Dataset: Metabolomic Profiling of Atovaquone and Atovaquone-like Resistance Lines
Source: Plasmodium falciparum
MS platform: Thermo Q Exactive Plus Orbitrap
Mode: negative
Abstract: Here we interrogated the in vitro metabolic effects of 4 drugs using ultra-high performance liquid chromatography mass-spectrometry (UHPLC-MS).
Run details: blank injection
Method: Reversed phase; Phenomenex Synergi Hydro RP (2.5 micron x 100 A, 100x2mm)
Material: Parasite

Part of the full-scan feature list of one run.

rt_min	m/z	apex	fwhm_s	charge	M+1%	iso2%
18.44	339.145	7.7e4	5	-	-	-
18.44	347.211	7.5e4	8	-	-	-
18.44	480.353	6.9e4	7	-	-	-
18.44	340.250	6.6e4	7	-	-	-
18.45	453.370	2.6e5	8	1	30	-
18.45	538.386	2.1e5	17	-	-	-
18.45	393.349	1.7e5	8	1	26	-
18.46	333.201	6.1e4	11	-	-	-
18.47	267.208	2.6e5	7	1	16	-
18.47	479.350	2.6e5	7	-	-	-
18.47	343.224	1.1e5	15	-	-	-
18.47	339.182	7.7e4	8	-	-	-
18.47	382.297	6.0e4	8	-	-	-
18.47	466.329	5.5e4	7	-	-	-
18.47	620.502	5.3e4	7	-	-	-
18.49	299.198	1.6e5	8	-	-	-
18.50	328.213	4.0e5	55	-	-	-
18.50	359.292	3.7e5	9	-	-	-
18.50	395.292	3.4e5	11	1	22	-
18.50	327.229	3.0e5	6	1	16	-
18.50	385.308	1.7e5	12	1	19	-
18.50	264.161	1.6e5	7	-	-	-
18.50	291.172	1.3e5	5	-	-	-
18.50	340.305	1.3e5	11	-	-	-
18.50	255.172	1.1e5	9	-	-	-
18.50	299.271	9.2e4	8	-	-	-
18.50	352.286	7.8e4	5	-	-	-
18.50	310.165	7.8e4	13	-	-	-
18.50	526.423	7.7e4	5	-	-	-
18.50	340.177	7.4e4	6	-	-	-
18.50	545.321	7.2e4	11	-	-	-
18.50	345.276	7.1e4	41	-	-	-
18.50	499.412	6.2e4	22	-	-	-
18.50	438.334	5.8e4	10	-	-	-
18.50	381.313	5.5e4	10	-	-	-
18.50	372.258	5.4e4	10	-	-	-
18.50	269.224	5.4e4	7	-	-	-
18.51	427.354	1.2e5	12	1	27	-
18.52	580.434	1.2e5	11	1	30	-
18.53	523.339	3.2e5	20	1	28	-
